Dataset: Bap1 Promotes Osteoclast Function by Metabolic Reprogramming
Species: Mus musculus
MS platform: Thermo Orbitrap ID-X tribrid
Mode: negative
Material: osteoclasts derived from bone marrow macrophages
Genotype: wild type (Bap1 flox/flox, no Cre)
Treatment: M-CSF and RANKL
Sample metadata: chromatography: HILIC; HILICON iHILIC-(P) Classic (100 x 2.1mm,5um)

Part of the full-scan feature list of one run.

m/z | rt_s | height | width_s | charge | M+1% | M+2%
135.945 | 113 | 1.6e4 | 71 | - | - | -
229.135 | 113 | 1.3e4 | 26 | 1 | 15 | -
412.220 | 113 | 1.2e4 | 12 | - | - | -
334.141 | 113 | 1.0e4 | 17 | - | - | -
660.304 | 113 | 9.3e3 | 12 | 1 | 38 | -
251.928 | 113 | 8.7e3 | 9 | - | - | -
326.994 | 113 | 8.3e3 | 10 | - | - | -
504.110 | 113 | 7.7e3 | 12 | - | - | -
260.125 | 113 | 7.3e3 | 16 | - | - | -
279.643 | 113 | 5.8e3 | 10 | - | - | -
79.957 | 113 | 5.5e3 | 12 | - | - | -
435.191 | 113 | 4.8e3 | 10 | - | - | -
399.170 | 113 | 4.6e3 | 16 | - | - | -
416.217 | 113 | 4.4e3 | 16 | - | - | -
208.062 | 113 | 4.3e3 | 19 | - | - | -
429.943 | 113 | 4.0e3 | 19 | - | - | -
223.040 | 113 | 4.0e3 | 10 | - | - | -
539.214 | 113 | 3.5e3 | 16 | - | - | -
512.275 | 113 | 2.6e3 | 23 | - | - | -
132.020 | 113 | 2.3e3 | 47 | - | - | -
301.146 | 113 | 1.9e3 | 14 | - | - | -
441.129 | 113 | 1.9e3 | 16 | - | - | -
100.004 | 113 | 1.6e3 | 40 | - | - | -
115.921 | 113 | 1.6e3 | 9 | - | - | -
152.005 | 115 | 3.2e4 | 16 | - | - | -
95.980 | 115 | 2.8e4 | 7 | - | - | -
173.984 | 115 | 1.6e4 | 16 | - | - | -
217.083 | 115 | 7.9e3 | 19 | - | - | -
162.023 | 115 | 7.7e3 | 16 | - | - | -
335.136 | 115 | 7.4e3 | 10 | - | - | -
149.987 | 115 | 5.3e3 | 16 | - | - | -
435.189 | 115 | 5.0e3 | 14 | - | - | -
429.940 | 115 | 4.4e3 | 14 | - | - | -
81.953 | 115 | 2.8e3 | 10 | - | - | -
156.946 | 115 | 2.4e3 | 32 | - | - | -
596.308 | 115 | 2.1e3 | 16 | - | - | -
262.087 | 115 | 2.1e3 | 24 | - | - | -
122.036 | 115 | 2.1e3 | 46 | - | - | -
125.024 | 115 | 1.9e3 | 33 | - | - | -
184.073 | 115 | 1.8e3 | 14 | - | - | -
132.923 | 115 | 1.5e3 | 25 | - | - | -
173.497 | 117 | 9.8e3 | 38 | - | - | -
372.189 | 117 | 7.6e3 | 21 | - | - | -
447.953 | 117 | 6.8e3 | 17 | - | - | -
137.940 | 117 | 6.0e3 | 83 | - | - | -
152.011 | 117 | 5.8e3 | 10 | - | - | -
504.115 | 117 | 5.7e3 | 14 | - | - | -
447.951 | 117 | 5.4e3 | 16 | - | - | -
255.633 | 117 | 5.4e3 | 14 | - | - | -
79.957 | 117 | 4.2e3 | 14 | - | - | -
395.206 | 117 | 3.8e3 | 10 | - | - | -
370.093 | 117 | 3.2e3 | 18 | - | - | -
559.254 | 117 | 3.2e3 | 18 | 1 | 47 | -
728.157 | 117 | 3.2e3 | 12 | - | - | -
98.967 | 117 | 2.7e3 | 40 | - | - | -
122.061 | 117 | 1.9e3 | 21 | - | - | -
121.031 | 117 | 1.8e3 | 16 | - | - | -
103.015 | 117 | 1.7e3 | 32 | - | - | -
443.226 | 117 | 1.4e3 | 7 | - | - | -
88.040 | 119 | 2.8e4 | 12 | - | - | -
301.057 | 119 | 1.0e4 | 19 | - | - | -
600.303 | 119 | 4.3e3 | 19 | - | - | -
151.989 | 119 | 3.8e3 | 16 | - | - | -
357.089 | 119 | 3.5e3 | 19 | - | - | -
152.018 | 119 | 2.8e3 | 16 | - | - | -
158.082 | 119 | 2.4e3 | 16 | - | - | -
529.264 | 119 | 1.9e3 | 23 | - | - | -
792.546 | 119 | 1.7e3 | 11 | - | - | -
471.141 | 119 | 1.5e3 | 12 | - | - | -
84.028 | 119 | 1.4e3 | 23 | - | - | -
486.258 | 119 | 1.3e3 | 21 | - | - | -
111.020 | 120 | 2.4e4 | 9 | - | - | -
503.122 | 120 | 2.7e3 | 12 | - | - | -
134.036 | 120 | 2.6e3 | 39 | - | - | -
325.967 | 122 | 9.4e3 | 23 | - | - | -
140.986 | 122 | 8.3e3 | 44 | - | - | -
350.109 | 122 | 6.6e3 | 16 | - | - | -
235.039 | 122 | 6.5e3 | 16 | - | - | -
335.136 | 122 | 5.7e3 | 7 | - | - | -
161.009 | 122 | 4.3e3 | 16 | - | - | -
253.131 | 122 | 3.4e3 | 19 | - | - | -
303.233 | 122 | 3.1e3 | 7 | - | - | -
175.047 | 122 | 3.0e3 | 24 | - | - | -
485.237 | 122 | 3.0e3 | 26 | - | - | -
287.137 | 122 | 2.7e3 | 18 | - | - | -
440.216 | 122 | 2.6e3 | 17 | - | - | -
329.147 | 122 | 2.5e3 | 14 | - | - | -
416.161 | 122 | 2.2e3 | 14 | - | - | -
457.243 | 122 | 2.1e3 | 25 | - | - | -
301.218 | 122 | 2.0e3 | 27 | - | - | -
116.959 | 122 | 1.9e3 | 23 | - | - | -
432.210 | 122 | 1.7e3 | 21 | - | - | -
158.127 | 122 | 1.7e3 | 21 | - | - | -
257.925 | 122 | 1.4e3 | 23 | - | - | -
96.977 | 124 | 2.1e4 | 14 | - | - | -
155.010 | 124 | 1.8e4 | 14 | - | - | -
343.162 | 124 | 1.6e4 | 19 | 1 | 12 | -
301.152 | 124 | 8.2e3 | 30 | - | - | -
201.113 | 124 | 6.5e3 | 21 | - | - | -
250.095 | 124 | 6.1e3 | 12 | - | - | -
387.169 | 124 | 5.4e3 | 19 | 3 | 53 | -
167.058 | 124 | 4.3e3 | 51 | - | - | -
414.200 | 124 | 3.5e3 | 32 | - | - | -
258.110 | 124 | 3.4e3 | 14 | - | - | -
191.020 | 124 | 2.8e3 | 14 | - | - | -
411.200 | 124 | 2.5e3 | 21 | - | - | -
199.098 | 124 | 2.3e3 | 35 | - | - | -
369.178 | 124 | 2.2e3 | 16 | - | - | -
446.957 | 124 | 2.2e3 | 14 | - | - | -
225.100 | 124 | 2.2e3 | 19 | - | - | -
297.153 | 124 | 2.1e3 | 23 | - | - | -
425.224 | 124 | 1.8e3 | 7 | - | - | -
159.102 | 124 | 1.5e3 | 16 | - | - | -
203.092 | 124 | 1.4e3 | 18 | - | - | -
238.128 | 124 | 1.4e3 | 7 | - | - | -
387.209 | 124 | 1.4e3 | 7 | - | - | -
91.030 | 126 | 2.2e4 | 14 | - | - | -
201.077 | 126 | 2.6e3 | 23 | - | - | -
585.338 | 126 | 2.3e3 | 16 | - | - | -
165.067 | 126 | 2.0e3 | 47 | - | - | -
393.178 | 126 | 1.5e3 | 12 | - | - | -
184.061 | 126 | 1.3e3 | 11 | - | - | -
154.947 | 127 | 1.1e4 | 79 | - | - | -
313.152 | 127 | 9.2e3 | 20 | 1 | 13 | -
128.032 | 127 | 6.7e3 | 20 | - | - | -
585.345 | 127 | 5.3e3 | 9 | 1 | 29 | -
150.017 | 127 | 5.3e3 | 16 | - | - | -
276.932 | 127 | 4.3e3 | 27 | - | - | -
411.687 | 127 | 3.9e3 | 18 | 2 | 55 | -
142.041 | 127 | 2.8e3 | 27 | - | - | -
251.104 | 127 | 2.6e3 | 14 | - | - | -
469.242 | 127 | 2.3e3 | 21 | - | - | -
384.188 | 127 | 2.3e3 | 20 | - | - | -
105.046 | 127 | 1.9e3 | 27 | - | - | -
233.103 | 127 | 1.8e3 | 25 | - | - | -
122.985 | 127 | 1.8e3 | 7 | - | - | -
136.007 | 129 | 2.5e4 | 21 | - | - | -
257.078 | 129 | 3.1e3 | 12 | - | - | -
141.021 | 129 | 3.1e3 | 18 | - | - | -
110.036 | 129 | 2.9e3 | 44 | - | - | -
189.077 | 129 | 2.6e3 | 25 | - | - | -
126.020 | 129 | 2.6e3 | 23 | - | - | -
175.061 | 129 | 2.5e3 | 28 | - | - | -
99.009 | 129 | 2.2e3 | 54 | - | - | -
230.024 | 129 | 1.9e3 | 14 | - | - | -
342.097 | 129 | 1.9e3 | 16 | - | - | -
273.135 | 129 | 1.9e3 | 23 | - | - | -
148.061 | 129 | 1.8e3 | 20 | - | - | -
338.136 | 129 | 1.3e3 | 7 | - | - | -
128.038 | 131 | 1.8e4 | 11 | - | - | -
230.115 | 131 | 1.4e4 | 21 | - | - | -
128.038 | 131 | 1.4e4 | 16 | - | - | -
144.030 | 131 | 5.5e3 | 23 | - | - | -
129.032 | 131 | 3.6e3 | 12 | - | - | -
128.040 | 131 | 3.3e3 | 14 | - | - | -
212.018 | 131 | 2.4e3 | 18 | - | - | -
149.047 | 131 | 2.3e3 | 25 | - | - | -
245.093 | 131 | 2.1e3 | 23 | - | - | -
257.139 | 131 | 1.6e3 | 14 | - | - | -
97.030 | 131 | 1.5e3 | 30 | - | - | -
163.061 | 131 | 1.3e3 | 11 | - | - | -
171.066 | 133 | 2.7e4 | 14 | 1 | 6 | -
119.035 | 133 | 1.2e4 | 23 | - | - | -
331.162 | 133 | 1.0e4 | 26 | 1 | 11 | -
172.958 | 133 | 1.0e4 | 74 | - | - | -
100.986 | 133 | 7.7e3 | 83 | - | - | -
290.136 | 133 | 5.1e3 | 21 | - | - | -
128.039 | 133 | 4.6e3 | 18 | - | - | -
168.050 | 133 | 3.1e3 | 51 | - | - | -
279.060 | 133 | 3.0e3 | 9 | - | - | -
339.123 | 133 | 2.8e3 | 16 | - | - | -
294.029 | 133 | 2.7e3 | 14 | - | - | -
336.898 | 133 | 2.6e3 | 14 | - | - | -
270.812 | 133 | 2.5e3 | 25 | - | - | -
215.104 | 133 | 2.4e3 | 23 | - | - | -
213.113 | 133 | 2.1e3 | 18 | - | - | -
154.051 | 133 | 2.0e3 | 35 | - | - | -
452.214 | 133 | 2.0e3 | 12 | - | - | -
282.252 | 133 | 2.0e3 | 21 | - | - | -
306.077 | 133 | 1.8e3 | 27 | - | - | -
199.061 | 133 | 1.7e3 | 11 | - | - | -
275.935 | 133 | 1.7e3 | 14 | - | - | -
128.041 | 133 | 1.6e3 | 12 | - | - | -
229.072 | 133 | 1.5e3 | 21 | - | - | -
406.510 | 133 | 1.4e3 | 11 | - | - | -
237.088 | 135 | 3.6e4 | 20 | 1 | 11 | -
153.998 | 135 | 2.9e4 | 11 | - | - | -
165.019 | 135 | 1.8e4 | 11 | - | - | -
127.076 | 135 | 7.8e3 | 14 | - | - | -
462.201 | 135 | 5.3e3 | 30 | 1 | 34 | -
182.013 | 135 | 4.2e3 | 25 | - | - | -
327.997 | 135 | 3.4e3 | 11 | - | - | -
227.961 | 135 | 3.4e3 | 16 | - | - | -
302.000 | 135 | 2.9e3 | 14 | - | - | -
272.883 | 135 | 2.6e3 | 14 | - | - | -
94.984 | 135 | 2.3e3 | 12 | - | - | -
77.970 | 135 | 2.0e3 | 23 | - | - | -
227.165 | 135 | 2.0e3 | 20 | - | - | -
120.067 | 135 | 1.8e3 | 21 | - | - | -
155.035 | 135 | 1.6e3 | 20 | - | - | -
